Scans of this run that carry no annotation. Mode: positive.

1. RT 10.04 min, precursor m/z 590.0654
{"mz": [142.939, 155.078, 174.070, 175.069, 191.022, 204.091, 232.114, 233.114, 247.048, 249.061, 251.059, 305.091, 307.105, 365.148, 447.294, 505.335, 563.375, 590.064], "ab": [54, 11, 20, 8, 7, 12, 10, 8, 10, 18, 8, 8, 9, 9, 10, 8, 8, 999]}

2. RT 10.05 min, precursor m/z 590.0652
{"mz": [142.939, 155.079, 174.073, 175.068, 191.022, 203.092, 204.090, 232.113, 247.048, 249.062, 261.133, 305.176, 307.106, 365.148, 447.295, 481.228, 563.376, 590.064], "ab": [44, 7, 22, 15, 7, 12, 10, 11, 8, 11, 7, 7, 8, 7, 10, 8, 7, 999]}

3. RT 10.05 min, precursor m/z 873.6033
{"mz": [872.596, 873.095, 873.603], "ab": [30, 27, 999]}

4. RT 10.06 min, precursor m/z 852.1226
{"mz": [87.044, 99.080, 101.096, 108.086, 115.075, 117.091, 118.095, 137.107, 157.122, 166.128, 173.117, 175.133, 176.137, 233.175, 291.218, 309.226, 367.268, 425.311], "ab": [318, 287, 116, 681, 487, 999, 116, 331, 351, 300, 80, 994, 100, 411, 166, 108, 129, 130]}

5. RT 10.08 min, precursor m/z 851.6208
{"mz": [87.044, 99.080, 101.096, 108.086, 115.076, 117.091, 137.107, 157.122, 166.127, 175.133, 176.135, 195.148, 233.175, 291.217, 309.229, 367.269, 425.313, 483.351], "ab": [245, 304, 107, 565, 466, 999, 332, 391, 136, 839, 87, 72, 442, 106, 105, 126, 97, 84]}

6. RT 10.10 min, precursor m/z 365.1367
{"mz": [83.087, 88.075, 102.090, 116.105, 242.244, 243.097, 365.137], "ab": [69, 155, 66, 93, 82, 97, 999]}

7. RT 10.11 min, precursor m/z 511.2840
{"mz": [142.939, 144.935, 201.090, 318.792, 336.805, 361.797, 363.793, 381.799, 397.796, 408.791], "ab": [999, 67, 48, 192, 39, 41, 58, 72, 40, 105]}

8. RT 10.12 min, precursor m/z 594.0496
{"mz": [117.089, 142.939, 174.070, 193.017, 247.050, 249.063, 289.096, 307.104, 389.254, 447.294, 511.284, 539.273, 563.374, 590.399, 590.732, 591.067, 591.403, 591.737], "ab": [61, 472, 55, 38, 77, 74, 36, 79, 50, 67, 42, 43, 63, 321, 999, 530, 185, 68]}

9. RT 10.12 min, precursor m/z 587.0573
{"mz": [117.092, 155.077, 174.071, 177.129, 203.093, 204.091, 217.125, 232.114, 233.115, 249.064, 389.253, 439.281, 447.293, 506.340, 558.018, 559.022, 563.376, 585.447], "ab": [358, 354, 999, 411, 571, 228, 243, 321, 278, 354, 322, 250, 389, 289, 927, 274, 421, 265]}

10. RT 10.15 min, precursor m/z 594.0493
{"mz": [87.047, 99.078, 108.086, 115.076, 142.939, 174.071, 191.024, 331.211, 389.252, 447.292, 505.337, 511.285, 563.371, 590.399, 590.732, 591.068, 591.403, 591.741], "ab": [66, 62, 143, 61, 729, 72, 81, 71, 132, 143, 85, 74, 147, 201, 999, 736, 149, 76]}

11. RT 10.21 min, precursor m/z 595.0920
{"mz": [87.044, 99.080, 108.086, 115.075, 117.091, 137.106, 142.937, 157.121, 175.133, 195.149, 233.176, 331.210, 371.243, 389.255, 447.294, 448.300, 505.337, 563.372], "ab": [381, 412, 809, 359, 999, 153, 355, 387, 471, 192, 332, 230, 178, 369, 609, 161, 453, 283]}

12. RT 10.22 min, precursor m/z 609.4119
{"mz": [115.965, 174.073, 191.021, 203.092, 232.111, 233.113, 247.046, 249.061, 261.132, 355.070, 365.154, 389.253, 423.185, 447.290, 481.226, 505.336, 607.325, 609.412], "ab": [10, 28, 18, 15, 15, 10, 10, 11, 12, 15, 10, 15, 9, 9, 11, 15, 41, 999]}

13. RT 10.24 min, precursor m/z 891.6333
{"mz": [99.081, 115.075, 117.091, 157.103, 157.122, 175.133, 186.124, 233.175, 389.251, 447.294, 505.335, 563.377, 621.419, 679.458, 680.464, 737.502, 795.544, 853.584], "ab": [400, 339, 893, 377, 487, 852, 597, 512, 807, 999, 805, 765, 890, 770, 359, 783, 691, 390]}

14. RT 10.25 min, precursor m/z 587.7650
{"mz": [79.065, 87.044, 97.065, 99.080, 108.085, 115.075, 117.091, 118.095, 157.123, 174.075, 175.133, 176.138, 233.177, 291.219, 367.272, 475.995, 558.017, 586.050], "ab": [164, 621, 179, 578, 187, 453, 999, 89, 189, 92, 909, 100, 316, 90, 115, 90, 617, 263]}

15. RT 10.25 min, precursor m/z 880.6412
{"mz": [87.044, 99.081, 101.096, 108.086, 115.075, 117.091, 118.094, 137.106, 157.122, 159.137, 166.128, 175.133, 204.154, 233.175, 291.216, 309.228, 367.269, 425.310], "ab": [218, 289, 100, 716, 501, 999, 92, 400, 423, 88, 219, 962, 105, 552, 207, 112, 110, 148]}

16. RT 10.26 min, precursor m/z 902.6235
{"mz": [186.124, 233.175, 447.298, 505.340, 563.376, 621.418, 679.464, 737.502, 902.624], "ab": [6, 6, 6, 7, 7, 7, 8, 8, 999]}

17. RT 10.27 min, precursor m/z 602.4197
{"mz": [117.091, 175.133, 313.199, 351.225, 371.242, 380.245, 380.748, 389.250, 409.267, 409.770, 438.288, 438.790, 447.292, 467.309, 467.811, 496.331, 505.333, 525.351], "ab": [573, 392, 407, 330, 379, 777, 319, 933, 999, 413, 825, 454, 830, 784, 438, 514, 523, 334]}

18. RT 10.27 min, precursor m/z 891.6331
{"mz": [115.076, 117.091, 157.103, 157.121, 175.133, 186.124, 233.175, 313.200, 389.251, 447.292, 505.336, 563.379, 621.419, 679.461, 737.500, 795.543, 853.586, 888.102], "ab": [411, 999, 438, 479, 777, 603, 572, 376, 776, 893, 919, 756, 839, 928, 772, 698, 493, 481]}

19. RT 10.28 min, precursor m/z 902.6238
{"mz": [117.092, 175.134, 389.253, 447.297, 505.339, 563.377, 621.416, 737.503, 795.545, 902.623], "ab": [8, 6, 5, 6, 7, 6, 6, 8, 6, 999]}

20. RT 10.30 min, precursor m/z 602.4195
{"mz": [117.091, 157.104, 175.135, 313.198, 331.208, 351.225, 371.241, 380.246, 389.251, 409.266, 409.770, 438.290, 438.790, 447.293, 467.309, 467.810, 496.330, 505.336], "ab": [440, 294, 359, 476, 370, 388, 312, 580, 913, 811, 549, 625, 486, 999, 804, 311, 405, 406]}

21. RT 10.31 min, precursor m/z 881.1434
{"mz": [87.044, 99.080, 101.097, 108.086, 115.075, 117.091, 137.107, 157.122, 159.138, 166.128, 173.117, 175.133, 176.137, 233.175, 291.216, 309.226, 367.267, 425.314], "ab": [234, 305, 97, 670, 538, 999, 264, 477, 103, 211, 87, 927, 106, 513, 191, 115, 116, 114]}

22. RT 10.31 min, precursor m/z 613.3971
{"mz": [174.073, 191.023, 247.050, 249.065, 307.105, 365.149, 423.190, 447.293, 505.338, 563.379, 597.314, 609.419, 609.747, 610.082, 610.350, 610.415, 610.749, 611.083], "ab": [62, 37, 32, 57, 43, 46, 35, 37, 59, 74, 31, 42, 352, 999, 65, 698, 196, 77]}

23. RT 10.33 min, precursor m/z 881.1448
{"mz": [87.043, 99.080, 101.097, 108.086, 115.075, 117.091, 118.095, 137.107, 157.123, 166.127, 173.117, 175.133, 176.135, 233.175, 291.218, 309.230, 367.270, 425.309], "ab": [265, 240, 87, 584, 389, 999, 90, 261, 377, 245, 96, 897, 78, 483, 128, 90, 89, 101]}

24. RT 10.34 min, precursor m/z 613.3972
{"mz": [174.072, 249.061, 563.376, 609.413, 609.747, 610.081, 610.415, 610.750, 611.080], "ab": [32, 33, 47, 48, 344, 999, 540, 182, 62]}

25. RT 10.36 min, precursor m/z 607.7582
{"mz": [117.091, 155.079, 174.071, 175.071, 203.091, 204.090, 232.114, 249.062, 261.136, 308.295, 389.252, 447.294, 505.332, 539.273, 563.381, 597.316, 604.410, 605.436], "ab": [626, 723, 999, 538, 825, 529, 965, 553, 507, 322, 380, 512, 446, 368, 499, 349, 303, 356]}

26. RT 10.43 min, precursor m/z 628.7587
{"mz": [174.072, 203.093, 204.090, 232.115, 233.111, 261.129, 285.008, 307.104, 317.172, 318.176, 355.069, 365.140, 505.334, 621.410, 625.315, 625.500, 626.509, 628.758], "ab": [23, 27, 17, 23, 15, 14, 14, 15, 248, 31, 19, 16, 18, 15, 14, 69, 48, 999]}

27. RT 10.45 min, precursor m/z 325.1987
{"mz": [115.963, 116.972, 117.959, 126.969, 192.872, 202.867, 210.883, 215.889, 217.885, 220.868, 222.866, 230.867, 232.861, 233.899, 238.880, 243.884, 245.881, 261.896], "ab": [241, 138, 132, 189, 162, 217, 215, 999, 208, 420, 141, 667, 153, 371, 239, 780, 130, 206]}

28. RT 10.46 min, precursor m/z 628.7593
{"mz": [174.071, 203.093, 232.116, 249.065, 307.095, 317.174, 345.207, 355.066, 380.235, 389.253, 438.286, 447.291, 505.339, 539.268, 561.362, 625.505, 626.509, 628.758], "ab": [14, 10, 15, 11, 11, 44, 13, 12, 10, 9, 10, 9, 8, 9, 10, 13, 11, 999]}

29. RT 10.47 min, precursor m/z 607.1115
{"mz": [87.044, 108.086, 115.075, 115.964, 117.091, 117.957, 118.091, 137.131, 157.122, 159.141, 174.076, 175.133, 233.174, 263.128, 285.256, 291.219, 371.240, 604.499], "ab": [457, 169, 406, 119, 999, 95, 98, 98, 229, 70, 69, 462, 297, 71, 103, 76, 71, 110]}

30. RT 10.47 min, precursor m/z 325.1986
{"mz": [115.964, 116.971, 117.958, 126.967, 192.875, 202.864, 210.884, 215.888, 217.885, 220.870, 228.893, 230.867, 232.863, 233.900, 238.878, 243.884, 245.876, 261.893], "ab": [419, 356, 207, 191, 219, 312, 184, 999, 313, 470, 165, 448, 182, 845, 184, 749, 205, 320]}

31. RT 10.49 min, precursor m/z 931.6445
{"mz": [99.080, 175.131, 177.122, 186.123, 331.226, 389.245, 447.296, 505.330, 563.384, 621.422, 679.463, 737.501, 738.509, 795.561, 796.558, 853.587, 931.645], "ab": [6, 6, 6, 6, 7, 7, 11, 7, 8, 10, 9, 6, 5, 10, 6, 7, 999]}

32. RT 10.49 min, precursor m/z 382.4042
{"mz": [102.093, 115.962, 116.105, 133.103, 161.136, 187.129, 382.406], "ab": [40, 89, 41, 42, 47, 43, 999]}

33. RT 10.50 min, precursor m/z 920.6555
{"mz": [117.091, 157.103, 175.132, 186.124, 233.175, 389.252, 447.294, 505.335, 563.378, 621.420, 679.459, 737.501, 795.543, 853.587, 916.619, 917.124, 917.624, 918.125], "ab": [981, 576, 434, 570, 425, 878, 999, 774, 945, 785, 950, 840, 655, 620, 383, 801, 679, 391]}

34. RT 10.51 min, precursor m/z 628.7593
{"mz": [117.090, 155.078, 174.072, 191.021, 203.093, 204.091, 232.113, 247.049, 249.062, 261.135, 389.251, 447.296, 481.230, 505.334, 563.379, 621.420, 626.509, 628.759], "ab": [6, 8, 18, 7, 12, 8, 13, 11, 13, 6, 10, 12, 7, 7, 10, 12, 7, 999]}

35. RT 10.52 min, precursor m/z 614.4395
{"mz": [81.031, 87.044, 99.081, 108.086, 115.076, 117.091, 137.106, 157.122, 166.128, 175.133, 233.176, 291.215, 331.211, 389.249, 447.294, 448.297, 505.335, 563.376], "ab": [273, 471, 573, 999, 706, 918, 367, 649, 577, 964, 470, 256, 384, 650, 863, 335, 789, 525]}

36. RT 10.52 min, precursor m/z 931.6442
{"mz": [115.077, 117.090, 175.134, 186.124, 233.174, 389.255, 505.337, 563.381, 679.458, 737.514, 795.539, 853.584, 931.645], "ab": [5, 7, 8, 9, 6, 6, 9, 7, 12, 10, 7, 7, 999]}

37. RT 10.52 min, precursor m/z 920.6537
{"mz": [115.075, 117.091, 157.103, 157.122, 175.132, 186.124, 233.175, 389.250, 447.293, 505.335, 563.379, 621.419, 679.463, 737.502, 795.545, 853.587, 917.126, 917.628], "ab": [423, 999, 415, 582, 723, 597, 584, 740, 883, 822, 613, 916, 817, 869, 578, 479, 578, 496]}

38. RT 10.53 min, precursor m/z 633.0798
{"mz": [174.072, 191.023, 203.092, 247.046, 249.063, 307.105, 365.143, 423.190, 447.288, 505.332, 539.269, 563.377, 621.420, 629.098, 629.428, 629.763, 630.097, 630.432], "ab": [120, 102, 80, 70, 108, 114, 60, 68, 78, 67, 56, 132, 118, 111, 758, 999, 624, 184]}

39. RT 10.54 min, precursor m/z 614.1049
{"mz": [81.031, 87.044, 99.080, 108.086, 115.075, 117.091, 137.106, 157.122, 166.127, 175.133, 233.175, 313.198, 331.209, 389.251, 447.293, 505.335, 506.337, 563.378], "ab": [221, 590, 455, 999, 505, 986, 334, 507, 296, 954, 463, 260, 213, 739, 896, 761, 201, 647]}

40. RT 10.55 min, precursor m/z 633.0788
{"mz": [174.072, 191.022, 247.046, 249.062, 307.103, 365.147, 389.252, 447.292, 505.338, 539.274, 563.379, 597.318, 621.421, 629.096, 629.428, 629.763, 630.097, 630.427], "ab": [100, 61, 70, 106, 74, 87, 66, 97, 88, 64, 87, 70, 97, 95, 735, 999, 555, 124]}

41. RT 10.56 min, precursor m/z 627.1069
{"mz": [174.072, 175.069, 203.093, 232.113, 233.111, 249.064, 261.134, 262.133, 290.153, 365.146, 447.291, 505.333, 542.013, 563.374, 621.425, 623.031, 624.033, 625.038], "ab": [225, 84, 157, 121, 65, 91, 71, 78, 65, 65, 93, 71, 86, 62, 67, 66, 999, 171]}

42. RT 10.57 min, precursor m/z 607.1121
{"mz": [59.051, 79.064, 81.070, 87.045, 97.066, 99.080, 101.095, 108.086, 115.075, 117.091, 118.097, 137.106, 157.122, 159.138, 173.116, 175.133, 233.175, 605.425], "ab": [81, 135, 49, 343, 52, 399, 59, 142, 430, 999, 70, 54, 258, 63, 48, 547, 188, 61]}

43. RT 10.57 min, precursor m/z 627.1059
{"mz": [155.077, 174.072, 203.092, 204.092, 232.113, 233.111, 249.060, 261.135, 389.248, 438.287, 447.292, 467.310, 542.016, 563.373, 621.420, 623.032, 624.034, 625.034], "ab": [157, 184, 212, 77, 157, 94, 73, 88, 148, 76, 146, 85, 84, 86, 85, 90, 999, 150]}

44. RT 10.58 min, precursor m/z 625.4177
{"mz": [477.990, 540.008, 558.017, 622.029, 623.032], "ab": [47, 112, 39, 999, 252]}

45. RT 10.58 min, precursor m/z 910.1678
{"mz": [87.044, 99.080, 101.097, 108.086, 115.075, 117.091, 137.107, 157.122, 159.138, 166.128, 175.133, 176.136, 233.174, 291.217, 309.226, 367.270, 425.311, 483.353], "ab": [224, 228, 95, 562, 405, 999, 258, 297, 103, 153, 955, 72, 460, 151, 90, 76, 64, 61]}

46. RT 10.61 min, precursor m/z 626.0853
{"mz": [540.007, 541.009, 559.020, 622.031, 623.033, 624.034], "ab": [31, 109, 36, 100, 999, 207]}

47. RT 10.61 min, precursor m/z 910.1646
{"mz": [87.045, 99.081, 108.086, 115.076, 117.091, 137.107, 157.123, 159.136, 166.128, 173.117, 175.133, 176.136, 233.174, 234.179, 291.218, 309.228, 367.271, 425.310], "ab": [244, 324, 839, 545, 999, 355, 434, 144, 148, 111, 923, 111, 450, 108, 200, 128, 149, 115]}

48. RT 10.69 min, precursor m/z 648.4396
{"mz": [115.965, 174.074, 175.133, 195.924, 197.914, 236.947, 247.049, 261.134, 337.107, 338.112, 350.218, 365.140, 389.253, 438.289, 447.295, 629.418, 645.515, 648.441], "ab": [31, 15, 14, 18, 14, 32, 14, 13, 267, 21, 16, 17, 14, 20, 15, 20, 22, 999]}

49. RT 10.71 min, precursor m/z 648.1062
{"mz": [115.967, 117.090, 117.960, 174.071, 203.093, 204.094, 232.116, 233.115, 249.062, 261.133, 337.106, 338.107, 409.270, 438.284, 447.289, 563.378, 621.422, 648.105], "ab": [11, 14, 11, 21, 13, 11, 11, 12, 15, 12, 187, 33, 12, 11, 12, 16, 13, 999]}

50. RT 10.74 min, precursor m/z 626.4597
{"mz": [117.092, 478.988, 541.011, 559.020, 623.033, 624.035], "ab": [41, 36, 92, 33, 999, 263]}

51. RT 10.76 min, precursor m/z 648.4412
{"mz": [117.091, 191.024, 203.092, 204.092, 232.114, 249.063, 307.104, 337.106, 338.107, 389.252, 409.269, 438.291, 447.293, 505.342, 563.376, 621.416, 622.428, 648.441], "ab": [10, 7, 11, 7, 9, 7, 9, 82, 7, 10, 10, 10, 10, 8, 11, 15, 7, 999]}

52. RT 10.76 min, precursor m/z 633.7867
{"mz": [87.044, 99.080, 108.086, 115.075, 117.091, 137.106, 157.122, 166.127, 175.132, 186.122, 233.175, 389.253, 447.292, 448.295, 487.324, 505.337, 563.375, 621.418], "ab": [567, 285, 999, 316, 703, 467, 391, 275, 555, 191, 358, 460, 677, 179, 189, 592, 582, 664]}

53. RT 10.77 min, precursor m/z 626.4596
{"mz": [117.091, 478.993, 540.006, 541.007, 623.033, 624.034], "ab": [33, 35, 35, 88, 999, 270]}

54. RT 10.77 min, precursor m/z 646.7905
{"mz": [115.074, 115.964, 155.075, 174.072, 175.069, 203.094, 232.116, 249.064, 261.136, 337.105, 389.253, 409.265, 438.287, 447.293, 467.313, 505.335, 563.379, 621.421], "ab": [194, 161, 166, 365, 245, 290, 361, 226, 158, 999, 257, 282, 184, 254, 216, 328, 207, 238]}

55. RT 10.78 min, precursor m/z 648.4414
{"mz": [117.091, 174.073, 232.115, 249.064, 313.196, 337.105, 380.245, 389.253, 409.269, 438.285, 447.292, 505.337, 563.379, 621.418, 648.441], "ab": [6, 6, 5, 7, 5, 38, 8, 13, 6, 7, 13, 9, 7, 11, 999]}

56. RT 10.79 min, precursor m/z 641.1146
{"mz": [117.090, 351.224, 380.245, 380.747, 389.252, 409.267, 409.767, 438.287, 438.789, 447.292, 467.307, 467.809, 496.329, 505.336, 525.350, 621.417, 638.093, 638.424], "ab": [470, 315, 704, 344, 502, 999, 311, 864, 397, 774, 800, 412, 501, 359, 391, 291, 316, 451]}

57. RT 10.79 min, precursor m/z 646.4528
{"mz": [117.090, 155.080, 174.072, 175.133, 203.093, 232.113, 261.134, 313.198, 337.105, 371.245, 380.243, 389.253, 409.265, 438.288, 447.296, 467.308, 563.374, 621.420], "ab": [525, 400, 719, 530, 477, 548, 406, 398, 999, 418, 389, 441, 567, 615, 916, 444, 570, 595]}

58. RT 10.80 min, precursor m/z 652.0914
{"mz": [337.105, 648.107, 648.441, 648.775, 649.110, 649.445, 649.776], "ab": [118, 66, 561, 999, 733, 210, 76]}

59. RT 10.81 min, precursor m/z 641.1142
{"mz": [117.091, 175.133, 313.199, 351.225, 371.242, 380.245, 389.252, 409.267, 409.769, 438.288, 438.789, 447.293, 467.309, 467.813, 496.331, 505.335, 525.349, 563.376], "ab": [407, 310, 353, 369, 284, 644, 646, 999, 418, 837, 417, 646, 688, 360, 480, 378, 374, 276]}

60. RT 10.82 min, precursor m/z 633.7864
{"mz": [81.031, 87.045, 99.080, 108.086, 115.076, 117.091, 137.106, 157.122, 166.128, 175.133, 233.175, 331.210, 371.243, 389.252, 447.294, 505.336, 563.378, 621.417], "ab": [211, 482, 240, 999, 460, 815, 479, 447, 328, 566, 452, 241, 235, 597, 658, 589, 501, 367]}

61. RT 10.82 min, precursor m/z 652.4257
{"mz": [174.071, 249.064, 337.104, 338.109, 365.147, 423.190, 505.334, 563.376, 621.417, 648.440, 648.776, 649.109, 649.445, 649.778, 650.109], "ab": [38, 55, 182, 38, 36, 36, 30, 45, 61, 98, 721, 999, 501, 115, 52]}

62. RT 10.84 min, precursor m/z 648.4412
{"mz": [117.092, 203.092, 249.061, 337.103, 389.250, 409.267, 438.287, 447.292, 505.337, 563.381, 621.418, 648.441], "ab": [5, 6, 6, 19, 8, 6, 8, 10, 10, 9, 9, 999]}

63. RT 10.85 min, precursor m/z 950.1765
{"mz": [99.080, 117.091, 157.122, 175.133, 186.124, 215.145, 233.174, 389.252, 447.293, 505.337, 563.377, 621.418, 679.459, 680.462, 737.504, 795.544, 853.589, 911.629], "ab": [313, 999, 460, 620, 438, 294, 423, 445, 578, 606, 634, 457, 499, 327, 689, 593, 389, 520]}

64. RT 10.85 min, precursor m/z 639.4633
{"mz": [117.091, 175.133, 331.210, 351.224, 380.246, 380.747, 389.253, 409.266, 409.769, 438.289, 438.789, 447.294, 467.309, 467.809, 496.330, 496.831, 505.334, 525.350], "ab": [522, 402, 283, 454, 587, 322, 606, 999, 437, 712, 384, 802, 811, 352, 630, 317, 368, 438]}

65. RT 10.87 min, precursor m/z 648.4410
{"mz": [117.091, 174.072, 204.092, 232.113, 247.049, 249.064, 337.105, 380.245, 389.250, 409.264, 438.284, 447.294, 467.309, 505.334, 563.378, 621.423, 648.442], "ab": [6, 5, 5, 5, 5, 5, 19, 6, 10, 5, 6, 11, 7, 7, 10, 10, 999]}

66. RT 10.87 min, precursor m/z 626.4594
{"mz": [87.044, 117.091, 175.133, 541.009, 559.017, 622.029, 623.031, 624.035], "ab": [48, 75, 55, 118, 32, 31, 999, 250]}

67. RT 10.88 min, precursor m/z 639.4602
{"mz": [117.091, 175.133, 313.199, 351.225, 380.246, 389.252, 409.267, 409.769, 438.289, 438.789, 447.295, 467.310, 467.812, 496.329, 496.832, 505.335, 525.351, 621.419], "ab": [578, 312, 303, 433, 776, 798, 998, 426, 999, 526, 793, 743, 436, 626, 335, 440, 484, 304]}

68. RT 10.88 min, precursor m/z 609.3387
{"mz": [117.962, 119.957, 165.090, 266.998, 355.074, 606.441, 607.324, 609.341], "ab": [18, 19, 17, 29, 41, 21, 447, 999]}

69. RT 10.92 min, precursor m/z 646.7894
{"mz": [117.091, 174.071, 175.132, 203.094, 232.114, 337.105, 380.249, 389.251, 409.266, 438.288, 438.790, 447.296, 467.307, 467.809, 496.332, 505.336, 563.377, 621.420], "ab": [375, 371, 476, 462, 378, 521, 431, 739, 363, 536, 430, 999, 482, 427, 418, 736, 724, 795]}

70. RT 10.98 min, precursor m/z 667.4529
{"mz": [115.964, 117.960, 174.071, 203.093, 232.118, 290.152, 365.141, 367.151, 447.298, 485.288, 496.325, 505.337, 648.107, 648.442, 648.768, 664.470, 665.537, 667.454], "ab": [9, 18, 12, 15, 11, 15, 8, 9, 14, 8, 8, 8, 56, 32, 31, 10, 9, 999]}

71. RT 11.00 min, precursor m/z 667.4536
{"mz": [117.092, 117.960, 325.204, 447.285, 505.330, 525.348, 621.416, 648.104, 648.440, 648.775, 664.469, 665.529, 667.454], "ab": [7, 6, 6, 8, 8, 6, 8, 18, 14, 10, 7, 6, 999]}

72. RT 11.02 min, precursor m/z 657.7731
{"mz": [115.077, 313.197, 317.172, 351.224, 380.246, 380.748, 389.250, 409.265, 409.770, 438.288, 438.795, 447.295, 467.308, 467.813, 496.332, 525.348, 554.374, 657.772], "ab": [83, 70, 72, 79, 150, 93, 119, 155, 77, 212, 83, 147, 136, 92, 120, 101, 75, 999]}

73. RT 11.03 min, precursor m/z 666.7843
{"mz": [115.074, 174.076, 365.139, 380.245, 389.251, 409.267, 438.293, 447.294, 467.309, 505.337, 563.379, 648.100, 648.444, 648.774, 661.439, 663.469, 664.464, 666.784], "ab": [35, 23, 30, 38, 38, 25, 27, 51, 41, 44, 31, 56, 28, 59, 25, 38, 25, 999]}

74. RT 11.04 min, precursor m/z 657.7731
{"mz": [117.090, 317.174, 351.223, 379.239, 380.245, 389.250, 408.264, 409.269, 409.770, 438.288, 438.788, 447.294, 466.300, 467.311, 496.335, 525.349, 554.369, 657.773], "ab": [128, 214, 104, 94, 224, 223, 115, 191, 93, 271, 129, 215, 114, 222, 169, 132, 112, 999]}

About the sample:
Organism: Homo sapiens
Acquired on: maXis
Preparation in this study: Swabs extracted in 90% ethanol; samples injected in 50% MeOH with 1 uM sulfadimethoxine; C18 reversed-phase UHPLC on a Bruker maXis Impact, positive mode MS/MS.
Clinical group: pregnant
Method: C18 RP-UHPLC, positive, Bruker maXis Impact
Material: rectal swab
Treatment: after probiotic supplement
Dataset: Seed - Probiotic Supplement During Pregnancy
